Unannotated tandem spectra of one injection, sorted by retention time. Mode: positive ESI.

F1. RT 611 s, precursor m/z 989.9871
(321.1545, 100),(271.1175, 27),(349.2211, 24),(171.1383, 24),(322.1575, 15),(189.1483, 13),(281.1739, 11),(289.1273, 9),(350.2275, 7),(172.1423, 6),(303.1428, 6),(259.1175, 6),(331.2113, 5),(829.4418, 5),(272.1202, 4),(161.0810, 4),(413.1792, 4),(669.3703, 4)

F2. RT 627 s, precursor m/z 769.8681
(237.2206, 100),(311.2576, 72),(255.2317, 54),(219.2110, 45),(329.2681, 32),(465.3908, 26),(547.4690, 26),(211.1693, 23),(312.2607, 23),(238.2246, 21),(309.2401, 20),(293.2464, 20),(565.4822, 19),(479.4083, 18),(483.4035, 16),(225.1841, 13),(583.4926, 13),(497.4183, 12)

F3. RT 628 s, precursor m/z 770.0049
(237.2211, 100),(311.2565, 72),(219.2108, 59),(255.2309, 55),(329.2675, 46),(293.2477, 32),(465.3936, 28),(225.1842, 27),(211.1691, 24),(565.4829, 17),(479.4091, 17),(220.2135, 16),(238.2250, 15),(309.2407, 13),(583.4911, 12),(229.1799, 12),(548.4742, 11),(227.1645, 11)

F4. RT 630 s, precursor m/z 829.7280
(321.1538, 100),(171.1383, 76),(769.5668, 63),(770.5685, 52),(271.1172, 32),(189.1496, 31),(322.1560, 27),(349.2214, 21),(161.0802, 18),(303.1440, 17),(350.2260, 16),(281.1740, 15),(272.1245, 14),(289.1289, 14),(413.7473, 13),(259.1170, 13),(791.5481, 12),(412.2478, 12)

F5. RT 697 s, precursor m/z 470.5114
(448.3039, 100),(341.2079, 63),(449.3080, 38),(322.0927, 26)

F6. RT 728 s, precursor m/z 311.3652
(293.0776, 100),(294.0802, 15),(222.9992, 12),(209.9908, 11),(208.9831, 10),(251.0300, 9),(237.0146, 8),(295.0732, 6),(210.9988, 5),(265.0808, 4),(224.9960, 2),(238.0179, 1),(169.9734, 1),(180.9881, 1),(224.0038, 1),(259.0869, 1)

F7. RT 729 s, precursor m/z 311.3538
(293.0775, 100),(222.9990, 14),(294.0799, 13),(209.9912, 13),(208.9834, 9),(251.0300, 7),(210.9986, 7),(237.0136, 6),(295.0734, 5),(265.0818, 4),(224.0037, 2),(169.9727, 2),(252.0323, 1),(180.9893, 1),(231.0570, 1),(259.0894, 1)

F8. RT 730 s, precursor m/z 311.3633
(293.0776, 100),(294.0802, 17),(222.9994, 16),(209.9908, 10),(208.9835, 9),(251.0285, 7),(237.0153, 6),(210.9972, 6),(295.0737, 5),(265.0821, 3),(252.0335, 2),(180.9874, 2),(276.0487, 2),(224.0050, 2),(181.9949, 2),(169.9728, 1)

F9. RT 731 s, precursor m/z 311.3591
(293.0770, 100),(294.0802, 15),(222.9991, 13),(209.9910, 12),(208.9836, 11),(237.0147, 7),(251.0300, 7),(295.0735, 7),(210.9990, 6),(265.0817, 3),(224.0041, 2),(180.9878, 2),(169.9732, 2),(224.9959, 2),(211.9885, 2),(259.0881, 2),(224.0564, 1),(184.9812, 1)

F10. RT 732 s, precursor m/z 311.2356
(293.0771, 100),(294.0801, 20),(222.9982, 15),(251.0303, 11),(208.9832, 10),(209.9922, 9),(295.0743, 6),(237.0146, 6),(265.0826, 4),(210.9978, 4),(180.9885, 3),(226.0696, 2)

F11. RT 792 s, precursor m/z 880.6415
(454.2926, 100),(303.2317, 59),(432.3101, 33),(304.2343, 16),(451.2829, 12),(455.2953, 11),(433.3133, 10),(451.7846, 8),(156.1021, 3),(452.2852, 2),(277.2169, 2),(263.1994, 2),(470.2540, 2),(386.7437, 1),(175.1480, 1),(305.2375, 1),(456.2987, 1),(599.3338, 1)

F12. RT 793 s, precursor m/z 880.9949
(454.2927, 100),(303.2313, 43),(432.3109, 42),(455.2952, 16),(433.3129, 12),(863.6154, 11),(304.2344, 9),(451.2836, 7),(451.7854, 6),(864.6171, 6),(452.2856, 2),(675.9192, 2),(156.1023, 2),(865.6165, 2),(676.4230, 2),(434.3156, 1),(456.2994, 1),(500.3468, 1)

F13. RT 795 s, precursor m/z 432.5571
(303.2315, 100),(304.2348, 23),(175.1482, 16),(176.1514, 5),(156.1022, 5),(147.1171, 5),(305.2367, 4),(195.1386, 4),(285.2202, 3),(189.1635, 3),(173.1325, 3),(177.1278, 3),(209.1533, 3),(174.1388, 3),(247.1685, 3),(267.2096, 3),(229.1936, 2),(161.1314, 2)

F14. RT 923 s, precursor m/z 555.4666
(555.4659, 100),(351.2793, 15)

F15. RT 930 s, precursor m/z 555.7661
(351.2786, 100)

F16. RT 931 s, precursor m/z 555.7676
(351.2778, 100)

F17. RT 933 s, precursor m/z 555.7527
(351.2772, 100),(352.2822, 38)

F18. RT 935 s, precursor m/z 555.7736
(351.2793, 100),(352.2836, 25)

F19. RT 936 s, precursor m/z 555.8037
(351.2784, 100),(352.2827, 27),(353.2857, 6)

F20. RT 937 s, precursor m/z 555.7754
(351.2794, 100),(352.2815, 41),(353.2873, 7)

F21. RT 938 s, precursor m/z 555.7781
(351.2788, 100),(352.2823, 35),(205.1942, 7),(353.2876, 4),(282.2780, 2),(487.4056, 2)

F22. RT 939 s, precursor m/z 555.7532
(351.2788, 100),(352.2825, 28),(282.2784, 4),(353.2834, 4),(147.0937, 2),(205.1963, 2),(149.1328, 2)

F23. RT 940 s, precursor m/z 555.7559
(351.2789, 100),(352.2818, 25),(353.2851, 4),(282.2828, 3)

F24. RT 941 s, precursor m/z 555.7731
(351.2790, 100),(352.2822, 27),(353.2806, 3),(487.4029, 3),(205.1954, 3)

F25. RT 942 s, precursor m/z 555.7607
(351.2787, 100),(352.2824, 31),(353.2859, 5)

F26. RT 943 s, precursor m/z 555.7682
(351.2794, 100),(352.2819, 31)

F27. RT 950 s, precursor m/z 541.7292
(337.2630, 100),(338.2653, 23),(200.1335, 12)

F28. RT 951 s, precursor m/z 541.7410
(337.2635, 100),(338.2683, 24),(200.1307, 13)

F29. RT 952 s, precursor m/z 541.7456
(337.2638, 100),(338.2658, 38),(200.1293, 15),(313.2750, 8),(359.2429, 6)

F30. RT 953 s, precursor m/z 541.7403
(337.2639, 100),(338.2661, 30),(313.2721, 19),(331.2823, 14),(200.1309, 12),(314.2763, 11),(523.3830, 11),(353.2666, 11),(525.3806, 10),(524.8832, 10),(360.2422, 9),(524.3788, 7)

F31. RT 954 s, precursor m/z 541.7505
(337.2628, 100),(338.2668, 19),(359.2419, 13),(353.2668, 13),(525.3818, 10),(331.2851, 10),(523.3813, 10),(524.3822, 9),(205.1960, 8),(360.2419, 8),(200.1302, 8)

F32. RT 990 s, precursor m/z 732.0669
(588.5329, 100),(589.5367, 54),(570.5230, 37),(304.2993, 26),(571.5251, 26),(362.3049, 21),(552.5140, 18),(590.5428, 17),(305.3013, 12),(292.2615, 11),(591.4958, 10),(711.5423, 9),(553.5159, 9),(729.5517, 9),(344.2945, 8),(363.3063, 7),(559.5094, 7),(572.5327, 6)

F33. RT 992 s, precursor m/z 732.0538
(588.5341, 100),(589.5365, 47),(570.5222, 45),(571.5270, 28),(304.2997, 27),(362.3043, 19),(552.5118, 17),(590.5394, 16),(305.3028, 11),(553.5156, 11),(266.2481, 8),(572.5307, 8),(287.2737, 8),(591.4972, 8),(292.2617, 7),(524.5190, 7),(363.3077, 6),(729.5502, 6)

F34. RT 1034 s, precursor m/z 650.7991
(509.4920, 100),(510.4950, 39),(268.2625, 11),(511.4993, 10),(383.2556, 5),(267.2646, 4),(283.2635, 3),(211.2420, 3),(269.2688, 2)

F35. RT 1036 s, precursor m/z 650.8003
(509.4921, 100),(510.4962, 46),(511.4987, 10),(268.2645, 7),(383.2555, 4),(426.2968, 3),(636.5284, 3),(211.2422, 3),(285.2773, 2)

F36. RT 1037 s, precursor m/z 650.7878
(509.4919, 100),(510.4945, 46),(511.4955, 11),(268.2634, 9),(636.5371, 5),(383.2575, 4),(211.2425, 3),(269.2657, 3),(267.2688, 2),(243.2312, 2),(285.2794, 2),(426.2950, 2)

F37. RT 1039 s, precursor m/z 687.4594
(547.5062, 100),(548.5104, 40),(650.5083, 15),(395.2569, 12),(279.2663, 11),(549.5084, 10),(305.2840, 8),(660.5281, 8),(644.5064, 7),(636.5261, 7),(285.2754, 7),(306.2797, 7),(173.0200, 5)

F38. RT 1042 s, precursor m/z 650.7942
(509.4923, 100),(510.4943, 46),(511.4974, 11),(268.2627, 9),(383.2523, 4),(636.5308, 3),(207.2111, 3),(512.5013, 2),(269.2712, 2),(225.2194, 2),(384.2624, 2),(285.2780, 2),(408.2916, 2),(605.4914, 2),(426.2950, 2)

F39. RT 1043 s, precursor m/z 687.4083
(547.5064, 100),(548.5106, 33),(395.2548, 19),(509.4948, 13),(249.2567, 11),(643.5009, 10),(279.2666, 8),(549.5155, 7),(396.2571, 6),(644.5071, 6),(263.2386, 6),(247.2442, 6),(306.2815, 6),(261.2579, 5),(305.2850, 5),(250.2601, 5)

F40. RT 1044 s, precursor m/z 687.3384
(547.5065, 100),(548.5101, 36),(395.2554, 35),(509.4906, 28),(305.2838, 15),(510.4928, 14),(279.2673, 12),(306.2785, 12),(549.5104, 11),(643.5057, 9),(249.2586, 9),(173.0202, 9),(396.2578, 8),(247.2414, 7),(545.5296, 6),(307.2933, 5),(644.5032, 5),(383.2551, 5)

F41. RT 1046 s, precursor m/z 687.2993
(547.5070, 100),(395.2560, 30),(548.5098, 26),(643.5046, 21),(509.4914, 21),(305.2832, 19),(644.5100, 11),(279.2680, 10),(549.5132, 10),(307.2997, 9),(249.2586, 7),(263.2360, 7),(383.2523, 6),(306.2824, 6),(510.4921, 5),(173.0220, 5),(247.2423, 5),(307.2820, 5)

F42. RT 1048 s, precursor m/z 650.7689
(509.4924, 100),(510.4951, 41),(511.4981, 12),(268.2637, 11),(283.2617, 4),(383.2553, 3),(341.3048, 3),(285.2825, 3),(634.5150, 2),(636.5278, 2),(225.2227, 2),(269.2652, 2),(267.2692, 2)

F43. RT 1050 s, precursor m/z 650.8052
(509.4916, 100),(510.4948, 40),(511.4969, 9),(268.2641, 8),(269.2651, 5),(636.5295, 3),(225.2225, 3),(383.2576, 3),(384.2570, 3),(426.2975, 2),(284.2702, 2)

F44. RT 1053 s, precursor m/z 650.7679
(509.4917, 100),(510.4953, 46),(511.4994, 13),(268.2639, 10),(225.2223, 4),(636.5263, 3),(285.2770, 2),(383.2543, 2),(211.2420, 2)

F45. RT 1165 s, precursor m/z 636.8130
(269.2833, 100),(593.4886, 51),(285.2777, 30),(594.4908, 24),(270.2865, 23),(383.2557, 18),(365.2423, 12),(495.5118, 10),(496.5155, 10),(595.4966, 7),(271.2887, 6),(211.2438, 5),(242.2584, 5)

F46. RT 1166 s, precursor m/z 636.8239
(269.2831, 100),(593.4884, 49),(285.2774, 40),(594.4910, 22),(270.2863, 21),(383.2554, 17),(286.2828, 12),(211.2425, 11),(241.2521, 11),(365.2444, 10),(495.5139, 7),(180.0451, 6),(496.5184, 5),(623.5174, 4),(622.5151, 4)

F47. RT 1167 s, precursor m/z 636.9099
(269.2831, 100),(593.4888, 54),(285.2794, 31),(383.2542, 24),(594.4920, 21),(270.2861, 20),(495.5124, 11),(211.2442, 9),(241.2521, 9),(595.4944, 8),(365.2437, 8),(496.5139, 8),(173.0208, 7),(384.2590, 7),(622.5180, 7),(286.2813, 7),(271.2892, 6),(267.2663, 5)

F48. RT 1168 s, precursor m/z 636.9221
(269.2836, 100),(593.4894, 60),(285.2788, 38),(594.4941, 26),(270.2875, 19),(383.2557, 19),(495.5113, 11),(211.2421, 9),(286.2822, 8),(595.4955, 8),(365.2457, 8),(267.2665, 7),(241.2521, 6),(384.2587, 6),(496.5109, 5),(180.0422, 5),(366.2505, 3),(622.5165, 3)

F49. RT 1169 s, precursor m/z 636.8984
(269.2837, 100),(593.4876, 52),(285.2788, 29),(594.4927, 25),(383.2557, 19),(270.2867, 18),(365.2425, 12),(286.2817, 12),(495.5110, 12),(211.2427, 10),(241.2517, 7),(595.4932, 5),(384.2572, 5),(155.1825, 5),(180.0424, 5),(212.2439, 4),(227.2348, 4),(271.2908, 4)

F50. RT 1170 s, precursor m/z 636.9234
(269.2838, 100),(593.4886, 62),(285.2782, 28),(594.4911, 27),(383.2558, 26),(270.2864, 23),(495.5151, 8),(384.2575, 8),(365.2451, 8),(286.2831, 6),(211.2422, 6),(241.2531, 5),(622.5105, 4),(173.0204, 4),(496.5152, 4),(180.0431, 4),(595.4932, 4),(366.2477, 3)

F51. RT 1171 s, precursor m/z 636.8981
(269.2836, 100),(593.4884, 56),(285.2781, 28),(594.4912, 23),(270.2871, 23),(383.2549, 18),(365.2439, 8),(286.2817, 7),(495.5111, 7),(211.2420, 6),(241.2515, 6),(384.2583, 5),(271.2931, 5),(595.4967, 4),(173.0225, 4),(496.5156, 4),(180.0399, 2),(169.1971, 2)

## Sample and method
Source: Sorangium cellulosum
MS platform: maXis 4G
Study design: Method development for SPL-MS2, a data acquisition approach for LC-MS2 of myxobacterial extracts, compared with standard auto-MS2. Two Sorangium cellulosum strains were grown in several media, and extracts pooled from three biological replicates were measured in technical triplicate, together with medium blanks.
Run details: method: SPL-MS2; extract: culture extract; medium: M medium; strain: So ce38
Data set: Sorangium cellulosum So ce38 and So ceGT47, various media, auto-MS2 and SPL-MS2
